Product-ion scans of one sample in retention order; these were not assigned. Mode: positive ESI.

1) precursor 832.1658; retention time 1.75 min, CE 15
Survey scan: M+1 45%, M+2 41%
strong (>30%): 355.0389 340.9869 281.0257 85.8644
medium (5-30%): 832.1749 832.1547 610.6862 357.0374 356.0394 356.0307 341.9868 326.9358 283.0282 283.0193 266.9773 221.0651 207.0141 147.0538

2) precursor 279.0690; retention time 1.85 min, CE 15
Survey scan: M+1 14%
strong (>30%): 279.0686 201.0331 201.0272 171.0188 154.0670
medium (5-30%): 220.1374 202.0381 202.0331 201.2214 183.0237 183.0177 176.0836 173.0349 162.0892 158.0828 125.1164 125.0963 93.0239

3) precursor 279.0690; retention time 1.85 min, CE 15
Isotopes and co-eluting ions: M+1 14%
strong (>30%): 279.0671 201.0275
medium (5-30%): 263.1966 239.9515 202.0341 173.0365 154.0634 152.0904 152.0473 140.9546 136.0808 109.0660
weak (<5%): 271.2501 265.0681 157.0091

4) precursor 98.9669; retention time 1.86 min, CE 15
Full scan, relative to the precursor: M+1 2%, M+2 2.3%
strong (>30%): 96.9494 95.9950 95.0851 94.8660 86.9981 79.8972 75.0039 54.0518

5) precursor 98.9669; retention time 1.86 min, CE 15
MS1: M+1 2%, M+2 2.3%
strong (>30%): 55.9350 54.0379 51.9948 51.0123

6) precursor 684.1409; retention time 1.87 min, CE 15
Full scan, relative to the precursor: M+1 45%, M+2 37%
strong (>30%): 684.1411 429.0533 385.8030 355.0379 341.9902 340.9879 281.0208 221.0646
medium (5-30%): 629.9277 503.6134 431.0466 430.0535 400.9448 357.0274 342.9825 284.3564 266.9750 207.0130

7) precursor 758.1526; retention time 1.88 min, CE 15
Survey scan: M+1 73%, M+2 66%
strong (>30%): 340.9872 281.0251
medium (5-30%): 758.1555 505.0552 503.0586 431.0491 430.0465 429.0504 415.0022 355.0392 326.9344 324.9526 283.0241 282.0262 221.0687 207.0151 147.0527 73.0402

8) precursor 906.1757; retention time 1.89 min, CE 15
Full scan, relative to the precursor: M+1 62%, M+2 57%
strong (>30%): 906.1745 429.0495 355.0384 340.9863 281.0277 221.0655
medium (5-30%): 430.0481 357.0324 356.0371 341.9870 282.0309 223.0603 222.0686 208.0137 207.0169 207.0111 147.0508 73.0399

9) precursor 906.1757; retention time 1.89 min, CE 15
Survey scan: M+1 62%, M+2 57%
strong (>30%): 906.1761 430.0532 429.0490 355.0391 355.0318 340.9872 281.0274 266.9730 221.0670 147.0538
medium (5-30%): 431.0499 400.9482 357.0383 356.0342 342.9817 282.0240 221.0625 207.0171

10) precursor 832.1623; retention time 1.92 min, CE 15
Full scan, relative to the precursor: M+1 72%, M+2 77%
strong (>30%): 832.1683 355.0379 340.9863 281.0260 221.0655
medium (5-30%): 463.2285 400.9454 357.0366 356.0411 341.9893 283.0191 282.0246 267.9735 266.9734 223.0612 207.0152 147.0528 73.0405

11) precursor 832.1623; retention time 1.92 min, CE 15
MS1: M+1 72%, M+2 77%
strong (>30%): 832.1625 356.0411 355.0371 340.9866 281.0258 266.9755 221.0646
medium (5-30%): 618.8304 429.0556 414.9970 357.0419 357.0297 341.9839 326.9351 282.0247 207.0126 147.0525 73.0403

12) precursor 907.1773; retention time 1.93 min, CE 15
strong (>30%): 907.1719 429.0514 356.0374 355.0387 340.9879 281.0262 221.0650 207.0155
medium (5-30%): 892.8646 431.0500 430.0460 342.9792 341.9894 326.9348 285.9907 266.9751 222.0670 73.0407

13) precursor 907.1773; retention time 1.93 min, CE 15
strong (>30%): 907.1679 431.0486 430.0513 429.0490 356.0390 355.0361 340.9864 282.0234 281.0270 221.0644 147.0545
medium (5-30%): 357.0397 341.9890 326.9359 283.0308 266.9782 222.0682 207.0117

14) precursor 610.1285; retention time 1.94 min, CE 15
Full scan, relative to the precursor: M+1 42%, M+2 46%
strong (>30%): 355.0359 266.9744 221.0659
medium (5-30%): 610.1218 401.9490 384.9273 357.0360 356.0404 356.0307 326.9336 301.1141 282.0321 281.0277 281.0200 267.9730 222.0660 210.2104 147.0538

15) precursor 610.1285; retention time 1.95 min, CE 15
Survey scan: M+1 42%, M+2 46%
strong (>30%): 402.9454 357.0351 356.0403 355.0399 281.0256 268.9727 266.9775 221.0642 147.0542
medium (5-30%): 610.1353 401.9447 400.9558 326.9344 283.0260 282.0282 207.0108 180.0746 73.0397

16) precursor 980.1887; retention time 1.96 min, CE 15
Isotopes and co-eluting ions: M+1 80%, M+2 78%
strong (>30%): 980.1868 429.0574 429.0465 355.0389 340.9867 281.0259 207.0137
medium (5-30%): 503.0592 431.0475 430.0523 380.9407 357.0329 356.0378 341.9883 340.9952 282.0239 221.0670 121.8617

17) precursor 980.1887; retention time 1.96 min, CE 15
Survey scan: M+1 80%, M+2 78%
strong (>30%): 980.1907 430.0490 429.0522 355.0365 340.9888 281.0253 221.0648
medium (5-30%): 980.1765 415.0045 400.9478 356.0413 355.0444 342.9858 341.9926 295.0797 283.0214 266.9742 207.0171

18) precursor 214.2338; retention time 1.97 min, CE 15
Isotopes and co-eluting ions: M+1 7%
strong (>30%): 214.2309 197.1306 187.0851 150.1181 131.0736 98.0878 78.0767 60.0537 57.0867 55.0616
medium (5-30%): 171.0418 163.0341 159.9297 151.1783 132.0247 106.8716 97.9169 58.9049

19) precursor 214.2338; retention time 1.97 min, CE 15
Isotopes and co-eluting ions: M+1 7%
strong (>30%): 214.2318 156.0617
medium (5-30%): 192.2379 178.0506 171.0435 135.8664 127.0420 122.0503 101.1064 97.9806 75.9225

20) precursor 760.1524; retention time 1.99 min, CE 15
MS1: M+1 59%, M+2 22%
strong (>30%): 760.1511 504.0631 340.9853 283.0253 282.0287 282.0211 281.0269 147.0525
medium (5-30%): 581.2744 430.0445 416.9930 415.9974 356.0406 355.0371 341.9861 221.0655 207.0161 73.0406

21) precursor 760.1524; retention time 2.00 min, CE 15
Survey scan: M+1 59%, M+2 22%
strong (>30%): 505.0601 504.0627 356.0391 342.9843 341.9848 340.9860 283.0226 282.0275 281.0251 221.0634 147.0518
medium (5-30%): 760.1524 417.9931 415.9986 340.9950 327.9379 223.0650 73.0408

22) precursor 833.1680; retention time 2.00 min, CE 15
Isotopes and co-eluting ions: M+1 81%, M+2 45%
strong (>30%): 833.1673 356.0366 355.0373 340.9851 281.0263 266.9773 221.0674 207.0138
medium (5-30%): 713.7759 415.0032 357.0359 341.9851 326.9359 283.0215 282.0240 223.0625 221.0626 147.0521

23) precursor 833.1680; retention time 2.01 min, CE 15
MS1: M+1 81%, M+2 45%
strong (>30%): 356.0400 355.0362 281.0254 221.0641
medium (5-30%): 833.1699 503.0660 429.0532 415.0019 357.0378 342.9863 340.9893 283.0243 282.0265 266.9756 222.0641 207.0102 147.0532 73.0416

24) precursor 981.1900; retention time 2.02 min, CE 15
strong (>30%): 981.1786 431.0512 429.0501 355.0367 340.9880 282.0251 281.0251 221.0642
medium (5-30%): 517.4387 504.0612 503.0572 430.0468 414.9939 356.0347 341.9852 326.9358 207.0153 147.0547

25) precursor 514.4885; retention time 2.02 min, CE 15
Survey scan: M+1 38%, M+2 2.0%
strong (>30%): 514.4865 422.4346 240.2475
medium (5-30%): 423.4375 335.1861 241.2495 226.2358
weak (<5%): 424.4339 421.2301 418.9385 412.1448 397.0863 385.3825 351.8028 300.0231 122.1417 122.0571 91.0458

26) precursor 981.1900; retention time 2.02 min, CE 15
strong (>30%): 981.1831 340.9876 282.0255 281.0250 221.0647
medium (5-30%): 504.0576 503.0586 430.0498 429.0482 415.9975 415.0000 356.0357 355.0415 355.0329 326.9424 283.0206 221.0599 207.0171

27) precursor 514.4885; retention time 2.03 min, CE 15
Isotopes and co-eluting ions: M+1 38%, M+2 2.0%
strong (>30%): 514.4877 422.4355
medium (5-30%): 423.4379 422.4266 268.2782 241.2541 240.2490 240.2433 143.0739 58.0602
weak (<5%): 422.1331 377.9292 362.0196 347.1250 269.2749 251.0664 241.2430 226.2318

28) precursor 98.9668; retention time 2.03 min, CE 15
strong (>30%): 96.9594 93.9286 81.0176 75.9773 73.9025 54.9790

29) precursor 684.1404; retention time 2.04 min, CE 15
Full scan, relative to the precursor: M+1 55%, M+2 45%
strong (>30%): 429.0493 340.9868
medium (5-30%): 684.1412 431.0497 430.0455 357.0385 356.0347 355.0368 342.9839 341.9863 324.9576 281.0257 266.9748 222.0665 221.0645 208.0150 207.0142 147.0529

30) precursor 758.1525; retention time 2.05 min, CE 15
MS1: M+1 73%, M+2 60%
strong (>30%): 340.9855 281.0264
medium (5-30%): 758.1483 503.0613 430.0494 429.0510 415.0008 355.0389 342.9850 341.9908 326.9368 283.0245 282.0266 266.9758 222.0666 221.0660 207.0131 147.0537

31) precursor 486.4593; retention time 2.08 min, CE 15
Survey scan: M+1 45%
strong (>30%): 486.4594 394.4033
medium (5-30%): 395.4123 247.0228 240.2481 212.2180 91.0473
weak (<5%): 380.1734 331.1053 326.9652 299.6851 289.0193 255.9523 241.2497 237.7322 232.9046 218.8440 86.0886

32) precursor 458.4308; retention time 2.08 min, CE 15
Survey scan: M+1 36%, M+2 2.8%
strong (>30%): 458.4308 366.3755 212.2190
medium (5-30%): 368.3810 367.3810 366.3839 91.0476
weak (<5%): 414.4087 373.1375 316.9732 302.8081 283.8335 213.2208 198.2004 179.0868 121.0639 114.8830 58.0604

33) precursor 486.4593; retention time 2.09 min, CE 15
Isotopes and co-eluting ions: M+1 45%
strong (>30%): 486.4589 394.4039
medium (5-30%): 395.4091 240.2474
weak (<5%): 450.4476 401.9444 394.1892 389.6882 377.1934 363.1744 330.8308 242.2541 228.2478 213.2233 212.2202 212.2122 198.2078 113.0751

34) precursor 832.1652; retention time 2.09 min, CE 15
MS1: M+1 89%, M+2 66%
strong (>30%): 355.0369 281.0260 221.0642
medium (5-30%): 832.1765 832.1554 429.0475 414.9998 356.0376 341.9863 340.9850 326.9374 283.0224 282.0245 266.9760 222.0620 207.0134 147.0533 99.0075

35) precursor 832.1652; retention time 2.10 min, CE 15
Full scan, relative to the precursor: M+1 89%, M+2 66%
strong (>30%): 832.1637 356.0371 355.0382 281.0256 266.9748 221.0640
medium (5-30%): 430.0495 357.0342 341.9776 340.9847 326.9329 283.0199 282.0279 266.9800 222.0671 207.0154 147.0503 73.0408

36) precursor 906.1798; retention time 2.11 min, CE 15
strong (>30%): 906.1725 429.0491 355.0371 340.9904 281.0252 221.0658
medium (5-30%): 503.0640 431.0388 430.0535 357.0385 356.0348 342.9838 341.9920 282.0283 266.9757 207.0140 147.0544 73.0405

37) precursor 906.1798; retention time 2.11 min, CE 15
strong (>30%): 906.1751 429.0506 355.0372 340.9890 281.0269 266.9762 221.0661 207.0145 73.0411
medium (5-30%): 431.0513 430.0482 414.9972 357.0368 356.0419 341.9879 282.0244 222.0671 147.0530

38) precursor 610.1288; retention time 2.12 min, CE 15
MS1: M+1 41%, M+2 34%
strong (>30%): 355.0375 281.0273 266.9750 221.0649
medium (5-30%): 610.1323 600.1027 402.9510 401.9554 400.9569 400.9501 357.0340 356.0388 282.0216 268.9689 267.9746 151.0694 147.0520 73.0415

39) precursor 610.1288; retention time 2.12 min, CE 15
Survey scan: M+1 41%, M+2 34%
strong (>30%): 357.0367 356.0382 355.0397 281.0265 266.9757 221.0650
medium (5-30%): 610.1254 402.9422 400.9450 326.9311 282.0295 282.0220 268.9776 267.9751 264.9941 223.0594 221.0594 147.0507

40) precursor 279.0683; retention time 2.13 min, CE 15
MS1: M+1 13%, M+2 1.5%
strong (>30%): 254.8743 201.0282
medium (5-30%): 279.0692 245.7601 222.8466 202.0318 189.1309 182.9368 173.0868 173.0358 170.0134 147.0231 145.0899 128.0507 105.0246 93.0629 63.0351 50.9359

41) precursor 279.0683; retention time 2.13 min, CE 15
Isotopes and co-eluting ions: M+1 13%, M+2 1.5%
strong (>30%): 279.0707 201.0270
medium (5-30%): 242.1178 219.0866 202.0320 196.7811 189.0758 171.0218 158.9622
weak (<5%): 264.9964 248.9662 215.1825 205.0871 122.9890 119.0743 115.0471 94.9939 78.0338

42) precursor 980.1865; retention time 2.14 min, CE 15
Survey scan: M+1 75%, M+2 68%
strong (>30%): 429.0503 355.0362 340.9881 281.0251 221.0644
medium (5-30%): 980.1985 503.0573 431.0473 414.9962 357.0367 356.0383 341.9885 299.0296 283.0254 266.9777 207.0135 147.0511 73.0401

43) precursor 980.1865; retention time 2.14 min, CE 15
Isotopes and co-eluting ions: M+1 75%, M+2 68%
strong (>30%): 429.0492 355.0402 340.9854 282.0257 281.0239 221.0633
medium (5-30%): 980.1887 504.0540 503.0603 430.0484 415.0009 401.9502 341.9879 267.9700 266.9738 222.0643 207.0137 147.0540

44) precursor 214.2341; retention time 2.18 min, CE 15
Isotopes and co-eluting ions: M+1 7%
strong (>30%): 214.2354 214.2311 200.0376 160.2092 157.0021 126.9636
medium (5-30%): 212.0680 203.2515 201.0856 179.0307 169.1380 134.1609 83.0425

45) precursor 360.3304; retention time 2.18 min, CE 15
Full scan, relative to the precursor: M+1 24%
strong (>30%): 360.3309 268.2782
medium (5-30%): 344.1872 311.0613 269.3394 269.2802 224.8552 220.7576 209.2603 181.0689 177.0639 157.8472 115.0639 110.0634 110.0328 103.1423 91.0470 89.0332

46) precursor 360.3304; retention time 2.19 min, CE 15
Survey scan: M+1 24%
strong (>30%): 360.3290 91.0461
medium (5-30%): 348.1230 343.0997 328.9380 310.8512 305.3581 269.2730 268.2780 268.2711 268.1142 263.0594 261.0913 195.0753 163.8395 53.0666
weak (<5%): 154.1078 122.0837

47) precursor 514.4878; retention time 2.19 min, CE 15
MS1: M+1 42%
strong (>30%): 514.4882 422.4349
medium (5-30%): 423.4370 240.2475
weak (<5%): 411.1445 400.1404 346.1109 297.8971 295.8553 268.2716 242.2552 241.2499 234.7695 227.2901 226.2351 207.1934 103.0858 91.0460

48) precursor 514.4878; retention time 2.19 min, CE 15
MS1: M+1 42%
strong (>30%): 514.4884 422.4330 240.2481
medium (5-30%): 423.4351
weak (<5%): 488.2860 456.6999 424.4417 345.1040 241.2559 241.2510 226.2348 212.2130 91.0474 91.0439

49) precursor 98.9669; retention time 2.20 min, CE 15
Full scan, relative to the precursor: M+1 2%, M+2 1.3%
strong (>30%): 76.6733

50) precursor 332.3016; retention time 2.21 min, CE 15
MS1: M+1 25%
strong (>30%): 332.3035 240.2465
medium (5-30%): 323.1744 316.0937 296.1548 277.2245 241.2533 201.0367 91.0468
weak (<5%): 296.3022 265.9439 232.0316 223.9174 208.8514 204.9657 187.8531 151.0062 77.0293

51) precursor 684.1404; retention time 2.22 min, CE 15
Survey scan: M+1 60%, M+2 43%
strong (>30%): 429.0485 341.9877 340.9882
medium (5-30%): 684.1422 431.0490 430.0489 400.9449 357.0365 355.0372 342.9816 324.9579 281.0265 268.9702 266.9747 221.0655 207.0170 147.0526 73.0398

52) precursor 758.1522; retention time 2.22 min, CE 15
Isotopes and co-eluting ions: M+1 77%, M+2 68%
strong (>30%): 340.9856 282.0254 281.0260
medium (5-30%): 758.1491 503.0590 430.0537 429.0510 416.0058 414.9987 355.0399 341.9897 326.9425 283.0212 266.9700 221.0645 207.0148 147.0530 73.0412

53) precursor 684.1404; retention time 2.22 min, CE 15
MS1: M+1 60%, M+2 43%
strong (>30%): 684.1413 430.0511 429.0520 355.0357 341.9874 340.9862 221.0639 207.0146
medium (5-30%): 431.0419 429.0420 400.9497 356.0380 342.9848 281.0256 266.9777 222.0645 147.0528 73.0403

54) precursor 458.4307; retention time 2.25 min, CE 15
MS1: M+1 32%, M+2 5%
strong (>30%): 458.4307 366.3754
medium (5-30%): 367.3782 212.2189
weak (<5%): 409.4605 388.0237 368.3862 368.3792 322.8759 260.9377 252.7669 226.1953 198.2046 175.9142 147.0661 112.8847 97.0903 91.0462

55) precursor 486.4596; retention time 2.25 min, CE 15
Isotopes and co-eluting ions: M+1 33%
strong (>30%): 486.4580 394.4070
medium (5-30%): 395.4150 395.4073 394.3979 240.2494 212.2226 212.2170
weak (<5%): 400.9508 395.2531 377.8016 309.7841 241.2614 241.2513 240.2417 226.2349 91.0471 58.9377

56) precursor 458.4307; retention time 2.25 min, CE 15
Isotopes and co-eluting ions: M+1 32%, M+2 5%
strong (>30%): 458.4309 366.3759
medium (5-30%): 367.3809 212.2186 131.1492 91.0462
weak (<5%): 434.3249 370.1025 369.3858 268.2785 262.7980 234.0312 213.2236 205.0698 199.2089 198.2034 155.9242 116.8820

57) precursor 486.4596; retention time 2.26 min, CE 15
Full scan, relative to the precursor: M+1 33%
strong (>30%): 486.4606
medium (5-30%): 395.4095 394.4061 240.2473
weak (<5%): 401.3122 385.9124 380.8155 369.3448 349.8706 298.2053 255.2286 239.8153 213.2227 212.2232 212.2162 208.8514 198.2045 91.0455

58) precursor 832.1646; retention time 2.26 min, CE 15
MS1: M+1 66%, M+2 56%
strong (>30%): 832.1669 355.0380 281.0262 266.9748 221.0649
medium (5-30%): 718.5259 577.0665 429.0453 357.0303 356.0370 340.9863 326.9370 283.0242 282.0230 268.9719 222.0664 207.0142 147.0529

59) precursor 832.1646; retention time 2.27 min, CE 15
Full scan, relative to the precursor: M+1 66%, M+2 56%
strong (>30%): 355.0382 281.0222 221.0656
medium (5-30%): 832.1618 503.0610 429.0485 414.9944 357.0372 356.0395 340.9871 283.0222 281.0302 267.9761 266.9750 207.0164 207.0110 147.0515 73.0416

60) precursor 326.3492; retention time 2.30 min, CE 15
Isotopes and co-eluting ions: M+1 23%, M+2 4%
strong (>30%): 326.3523 326.3457 186.2047
medium (5-30%): 284.9844 240.7917 222.0746 204.9631 196.8157 187.2424 187.2134 186.2125 162.1114 128.9930 121.9822 98.9121 84.0393

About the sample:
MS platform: Waters SYNAPT G2-S
